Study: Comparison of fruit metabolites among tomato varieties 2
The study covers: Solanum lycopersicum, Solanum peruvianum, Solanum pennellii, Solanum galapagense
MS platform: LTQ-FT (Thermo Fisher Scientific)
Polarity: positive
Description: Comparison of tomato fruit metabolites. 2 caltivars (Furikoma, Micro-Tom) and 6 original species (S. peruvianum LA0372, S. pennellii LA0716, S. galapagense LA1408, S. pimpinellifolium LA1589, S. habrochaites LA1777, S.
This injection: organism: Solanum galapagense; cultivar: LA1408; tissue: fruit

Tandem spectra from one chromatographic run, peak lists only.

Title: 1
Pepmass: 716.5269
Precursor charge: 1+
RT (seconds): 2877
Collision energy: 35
> 575.4263: 100

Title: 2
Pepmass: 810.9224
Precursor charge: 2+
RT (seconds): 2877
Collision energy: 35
> 308.1246: 3
> 666.0626: 13
> 680.0061: 55
> 680.8699: 4
> 722.5641: 13
> 728.2364: 5
> 736.5436: 100
> 737.4211: 8
> 788.0800: 16
> 793.0752: 7
> 793.8864: 3
> 801.5552: 3
> 1065.3988: 7
> 1066.4741: 3
> 1164.5551: 18
> 1165.6299: 9
> 1221.5112: 5
> 1222.5426: 4

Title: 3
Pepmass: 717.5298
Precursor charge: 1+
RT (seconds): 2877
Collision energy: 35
> 575.5877: 13
> 576.4372: 100

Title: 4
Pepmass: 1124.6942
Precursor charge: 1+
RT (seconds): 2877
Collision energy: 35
> 995.5630: 7
> 1038.6527: 3
> 1065.9081: 18
> 1066.6372: 100
> 1067.6812: 4
> 1096.7327: 4
> 1106.5806: 30

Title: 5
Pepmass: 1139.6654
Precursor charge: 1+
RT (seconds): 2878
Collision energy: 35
> 1010.6074: 4
> 1053.5873: 3
> 1081.5648: 100
> 1082.6591: 3
> 1111.5718: 3
> 1121.5826: 39

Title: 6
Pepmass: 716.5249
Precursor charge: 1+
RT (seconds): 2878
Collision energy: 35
> 575.4501: 100

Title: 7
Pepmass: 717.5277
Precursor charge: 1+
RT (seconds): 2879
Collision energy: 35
> 575.6570: 16
> 576.4374: 100

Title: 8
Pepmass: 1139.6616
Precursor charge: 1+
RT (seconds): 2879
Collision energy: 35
> 1010.5448: 4
> 1053.5381: 3
> 1081.5679: 100
> 1082.5626: 4
> 1111.6196: 3
> 1121.5510: 38

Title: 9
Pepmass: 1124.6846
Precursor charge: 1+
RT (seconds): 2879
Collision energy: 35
> 864.5039: 2
> 995.5928: 8
> 1038.5942: 4
> 1065.8138: 22
> 1066.6624: 100
> 1067.7844: 3
> 1096.6741: 4
> 1106.5204: 29

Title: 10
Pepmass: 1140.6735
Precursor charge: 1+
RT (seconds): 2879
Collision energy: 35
> 1011.5659: 4
> 1054.4980: 3
> 1081.7130: 22
> 1082.6001: 100
> 1083.5377: 3
> 1112.4772: 2
> 1121.6670: 7
> 1122.5698: 39

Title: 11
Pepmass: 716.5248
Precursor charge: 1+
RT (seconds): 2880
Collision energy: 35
> 575.4333: 100

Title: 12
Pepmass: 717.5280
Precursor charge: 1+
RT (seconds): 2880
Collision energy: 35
> 576.3415: 100

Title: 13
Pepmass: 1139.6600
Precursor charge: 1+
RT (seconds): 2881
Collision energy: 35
> 1010.4775: 4
> 1053.6455: 3
> 1081.5469: 100
> 1082.4980: 3
> 1111.5074: 3
> 1121.5510: 37

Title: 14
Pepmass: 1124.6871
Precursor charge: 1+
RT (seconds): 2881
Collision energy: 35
> 994.5231: 4
> 995.5486: 6
> 1038.6997: 4
> 1065.5773: 39
> 1066.5962: 100
> 1067.5674: 3
> 1095.7156: 2
> 1096.6648: 3
> 1105.7727: 11
> 1106.6604: 23

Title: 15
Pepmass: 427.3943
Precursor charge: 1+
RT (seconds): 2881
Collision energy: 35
> 149.1817: 3
> 161.1493: 6
> 163.1434: 2
> 175.1183: 4
> 203.2293: 4
> 215.2260: 6
> 217.0770: 3
> 229.2632: 5
> 231.2890: 6
> 245.1927: 5
> 261.0342: 2
> 285.3423: 2
> 321.2023: 4
> 331.3800: 3
> 345.3724: 2
> 351.1277: 3
> 367.8420: 5
> 409.3586: 100

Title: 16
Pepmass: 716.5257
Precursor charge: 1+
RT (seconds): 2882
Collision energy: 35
> 575.3976: 100

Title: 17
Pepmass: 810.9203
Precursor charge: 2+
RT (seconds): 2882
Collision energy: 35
> 308.2724: 2
> 666.0853: 11
> 680.0377: 49
> 680.9584: 7
> 722.6219: 10
> 727.8519: 6
> 736.5366: 100
> 737.4151: 9
> 788.1262: 18
> 792.9982: 6
> 793.8610: 5
> 994.4133: 3
> 1065.3971: 8
> 1066.4531: 4
> 1164.5308: 16
> 1165.5458: 8
> 1221.5198: 6
> 1222.5596: 4

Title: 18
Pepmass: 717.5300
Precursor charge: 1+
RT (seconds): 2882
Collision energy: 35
> 575.6417: 15
> 576.4255: 100

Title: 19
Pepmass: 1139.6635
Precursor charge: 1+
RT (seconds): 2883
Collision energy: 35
> 1010.5774: 4
> 1053.5505: 3
> 1081.5615: 100
> 1082.5262: 3
> 1111.6592: 3
> 1121.6154: 39

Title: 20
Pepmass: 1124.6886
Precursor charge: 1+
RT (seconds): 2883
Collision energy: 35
> 994.7296: 4
> 995.6477: 7
> 1038.6478: 4
> 1065.7417: 63
> 1066.6122: 100
> 1067.5764: 3
> 1095.6648: 2
> 1096.6047: 4
> 1105.6362: 11
> 1106.6147: 27

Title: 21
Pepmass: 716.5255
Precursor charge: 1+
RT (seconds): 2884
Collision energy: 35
> 575.4118: 100

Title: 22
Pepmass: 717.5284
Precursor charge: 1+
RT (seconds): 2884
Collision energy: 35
> 576.3653: 100

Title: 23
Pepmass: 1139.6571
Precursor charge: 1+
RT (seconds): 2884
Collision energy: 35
> 1010.4048: 4
> 1053.5439: 3
> 1081.5719: 100
> 1082.5677: 3
> 1111.5632: 2
> 1121.5908: 37

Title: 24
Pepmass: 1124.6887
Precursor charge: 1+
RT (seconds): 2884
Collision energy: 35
> 864.4669: 3
> 994.5608: 3
> 995.5594: 8
> 1038.6794: 3
> 1065.6663: 31
> 1066.6267: 100
> 1067.5950: 4
> 1096.6062: 4
> 1105.6653: 7
> 1106.6180: 28

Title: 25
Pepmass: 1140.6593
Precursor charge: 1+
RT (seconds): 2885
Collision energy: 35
> 1010.5114: 2
> 1011.5570: 4
> 1054.5745: 3
> 1081.6207: 49
> 1082.5935: 100
> 1112.6942: 3
> 1121.7356: 21
> 1122.6244: 40

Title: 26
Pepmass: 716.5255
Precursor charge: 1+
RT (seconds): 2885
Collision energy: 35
> 575.4127: 100

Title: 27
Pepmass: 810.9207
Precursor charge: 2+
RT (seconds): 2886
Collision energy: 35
> 666.0281: 14
> 680.0848: 50
> 680.9425: 7
> 722.5699: 14
> 727.5997: 4
> 736.5655: 100
> 737.4207: 11
> 787.8951: 11
> 788.6269: 9
> 793.0447: 9
> 793.9482: 4
> 994.4470: 3
> 1065.4546: 8
> 1066.4987: 3
> 1164.5311: 19
> 1165.5367: 11
> 1221.4850: 8
> 1222.5116: 5

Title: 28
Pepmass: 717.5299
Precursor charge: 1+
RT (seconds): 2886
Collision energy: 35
> 575.8467: 32
> 576.5720: 100

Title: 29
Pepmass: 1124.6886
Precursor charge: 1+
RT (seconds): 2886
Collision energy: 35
> 863.5244: 3
> 994.5681: 6
> 995.6028: 7
> 1037.5742: 3
> 1038.6293: 4
> 1065.5978: 85
> 1066.5901: 100
> 1067.6025: 2
> 1095.5586: 3
> 1096.6387: 4
> 1105.6259: 19
> 1106.5717: 24

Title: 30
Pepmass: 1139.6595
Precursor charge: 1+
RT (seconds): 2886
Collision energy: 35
> 1010.4766: 4
> 1053.5315: 3
> 1081.5841: 100
> 1082.6104: 4
> 1111.6106: 4
> 1121.5427: 38

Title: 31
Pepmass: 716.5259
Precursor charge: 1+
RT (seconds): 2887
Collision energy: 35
> 575.4724: 100

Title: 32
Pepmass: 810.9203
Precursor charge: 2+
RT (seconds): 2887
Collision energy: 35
> 666.0593: 14
> 679.7994: 29
> 680.4530: 24
> 722.3455: 6
> 723.0805: 8
> 727.6590: 4
> 736.5259: 100
> 737.3978: 11
> 788.0584: 17
> 793.4721: 9
> 801.6711: 3
> 994.3193: 3
> 1065.4731: 7
> 1066.4470: 3
> 1164.4954: 16
> 1165.4769: 12
> 1221.5212: 8
> 1222.5831: 3

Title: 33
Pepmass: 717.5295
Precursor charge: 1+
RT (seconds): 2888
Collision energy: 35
> 575.9594: 44
> 576.6227: 100

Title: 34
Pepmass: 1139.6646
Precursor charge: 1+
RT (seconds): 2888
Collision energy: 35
> 1010.4849: 4
> 1053.5764: 3
> 1081.5708: 100
> 1082.6011: 3
> 1111.6707: 3
> 1121.5498: 38

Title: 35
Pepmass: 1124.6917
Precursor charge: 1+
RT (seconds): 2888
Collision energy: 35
> 994.5923: 5
> 995.6104: 6
> 1037.6548: 3
> 1038.6113: 3
> 1065.6162: 55
> 1066.6202: 100
> 1067.6593: 3
> 1095.5786: 2
> 1096.5879: 4
> 1105.6464: 13
> 1106.6533: 27

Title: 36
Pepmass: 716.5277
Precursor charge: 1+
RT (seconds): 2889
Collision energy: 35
> 575.4444: 100

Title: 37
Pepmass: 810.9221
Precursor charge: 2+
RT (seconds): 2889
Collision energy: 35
> 665.7661: 12
> 666.4801: 12
> 679.7897: 48
> 680.4601: 44
> 723.0775: 14
> 727.9631: 9
> 736.3032: 100
> 736.9684: 89
> 787.9118: 17
> 788.5691: 16
> 793.5973: 12
> 994.4189: 10
> 1065.4636: 12
> 1066.4949: 9
> 1164.5317: 31
> 1165.6001: 12
> 1221.4359: 14
> 1222.4476: 9

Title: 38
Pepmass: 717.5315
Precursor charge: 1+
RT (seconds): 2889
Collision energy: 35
> 576.3357: 100

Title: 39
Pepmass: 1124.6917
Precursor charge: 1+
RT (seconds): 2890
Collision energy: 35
> 864.5793: 2
> 994.5525: 4
> 995.5632: 7
> 1038.7108: 3
> 1065.6497: 44
> 1066.5950: 100
> 1067.5471: 3
> 1096.6532: 3
> 1105.7305: 11
> 1106.6486: 25

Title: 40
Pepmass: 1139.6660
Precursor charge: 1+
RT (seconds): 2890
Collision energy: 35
> 1010.5231: 4
> 1053.5370: 3
> 1081.5349: 100
> 1082.5818: 2
> 1111.6630: 2
> 1121.5941: 36

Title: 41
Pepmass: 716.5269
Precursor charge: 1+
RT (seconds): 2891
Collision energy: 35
> 575.4577: 100

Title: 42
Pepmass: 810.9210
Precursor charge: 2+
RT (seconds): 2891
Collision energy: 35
> 666.0657: 13
> 680.0376: 51
> 681.0496: 5
> 722.3359: 6
> 722.9369: 6
> 736.5770: 100
> 737.4693: 8
> 787.7750: 10
> 788.5930: 11
> 793.2072: 8
> 793.9726: 4
> 994.3934: 5
> 1065.4521: 7
> 1066.3933: 4
> 1164.5303: 18
> 1165.4751: 10
> 1221.5341: 7
> 1222.5376: 4

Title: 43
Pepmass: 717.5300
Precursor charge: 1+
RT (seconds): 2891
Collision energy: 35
> 575.6144: 16
> 576.4260: 100

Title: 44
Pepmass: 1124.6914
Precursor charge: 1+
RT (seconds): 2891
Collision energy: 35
> 994.6361: 2
> 995.5769: 7
> 1038.6833: 4
> 1065.7175: 27
> 1066.6074: 100
> 1067.6123: 3
> 1096.6337: 3
> 1106.5166: 30

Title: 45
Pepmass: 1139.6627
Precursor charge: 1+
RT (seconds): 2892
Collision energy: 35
> 1010.6290: 3
> 1053.5952: 3
> 1081.5482: 100
> 1082.6741: 2
> 1111.5227: 3
> 1121.5941: 38

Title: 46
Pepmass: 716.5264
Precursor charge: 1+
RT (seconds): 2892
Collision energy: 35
> 575.5303: 100

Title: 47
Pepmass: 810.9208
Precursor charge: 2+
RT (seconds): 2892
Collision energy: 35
> 666.0536: 15
> 680.0622: 51
> 680.8554: 7
> 722.3958: 8
> 723.0405: 9
> 736.5186: 100
> 737.3887: 14
> 788.1133: 23
> 788.9787: 4
> 792.8524: 5
> 793.4971: 6
> 794.1198: 6
> 994.5087: 5
> 1065.3896: 8
> 1066.3525: 4
> 1164.5002: 18
> 1165.5365: 8
> 1221.4120: 8

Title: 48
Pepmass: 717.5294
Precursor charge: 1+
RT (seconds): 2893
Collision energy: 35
> 575.5944: 12
> 576.4355: 100

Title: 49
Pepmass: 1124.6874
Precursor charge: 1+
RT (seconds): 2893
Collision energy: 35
> 995.5557: 8
> 1038.6517: 4
> 1065.8521: 27
> 1066.6332: 100
> 1067.6311: 4
> 1096.6492: 4
> 1106.0865: 9
> 1106.7292: 22

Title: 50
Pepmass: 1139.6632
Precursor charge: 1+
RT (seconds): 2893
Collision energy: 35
> 1010.5205: 5
> 1053.5420: 3
> 1081.5309: 100
> 1082.5417: 3
> 1111.5487: 2
> 1121.6011: 37

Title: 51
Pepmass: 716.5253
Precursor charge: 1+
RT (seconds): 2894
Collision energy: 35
> 575.4567: 100

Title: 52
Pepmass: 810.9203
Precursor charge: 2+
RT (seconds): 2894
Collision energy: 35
> 456.1655: 3
> 666.0891: 14
> 680.0211: 56
> 680.8972: 6
> 722.5767: 16
> 727.6017: 5
> 736.5656: 100
> 737.3904: 11
> 788.0463: 20
> 793.1474: 7
> 793.9730: 6
> 994.4684: 4
> 1065.3628: 7
> 1066.5199: 3
> 1164.4907: 18
> 1165.5051: 14
> 1221.5546: 9
> 1222.5518: 6

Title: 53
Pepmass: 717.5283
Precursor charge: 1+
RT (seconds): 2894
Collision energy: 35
> 576.3784: 100

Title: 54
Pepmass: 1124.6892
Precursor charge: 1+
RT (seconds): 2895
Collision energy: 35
> 899.6680: 3
> 994.6864: 3
> 995.6016: 8
> 1038.5620: 4
> 1065.7405: 41
> 1066.6622: 100
> 1067.6359: 3
> 1096.6293: 3
> 1105.9231: 10
> 1106.6667: 23

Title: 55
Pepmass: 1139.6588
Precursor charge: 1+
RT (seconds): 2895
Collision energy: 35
> 1010.6130: 3
> 1053.4658: 3
> 1081.5739: 100
> 1082.6848: 3
> 1111.5547: 3
> 1121.6055: 40

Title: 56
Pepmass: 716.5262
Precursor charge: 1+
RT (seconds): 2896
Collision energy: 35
> 575.4614: 100

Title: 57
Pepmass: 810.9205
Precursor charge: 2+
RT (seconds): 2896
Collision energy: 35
> 665.8075: 6
> 666.5374: 7
> 680.0536: 40
> 680.9941: 5
> 722.5878: 14
> 727.7104: 4
> 736.5568: 100
> 737.4079: 11
> 788.0994: 19
> 793.0884: 10
> 994.4819: 3
> 1065.5259: 7
> 1066.5183: 4
> 1164.5488: 16
> 1165.5310: 7
> 1166.6298: 3
> 1221.4908: 7
> 1222.5288: 5

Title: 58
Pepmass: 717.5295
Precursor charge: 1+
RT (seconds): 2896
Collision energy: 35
> 576.3450: 100

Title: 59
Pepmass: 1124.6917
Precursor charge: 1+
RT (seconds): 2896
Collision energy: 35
> 864.5680: 2
> 995.6965: 7
> 1038.6514: 5
> 1065.7185: 15
> 1066.6049: 100
> 1067.6794: 5
> 1096.7291: 4
> 1106.5552: 29

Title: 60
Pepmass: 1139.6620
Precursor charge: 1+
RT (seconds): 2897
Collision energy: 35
> 1010.4854: 4
> 1053.5376: 3
> 1081.5015: 100
> 1082.5903: 4
> 1111.5781: 2
> 1121.5464: 43
> 1122.6736: 2
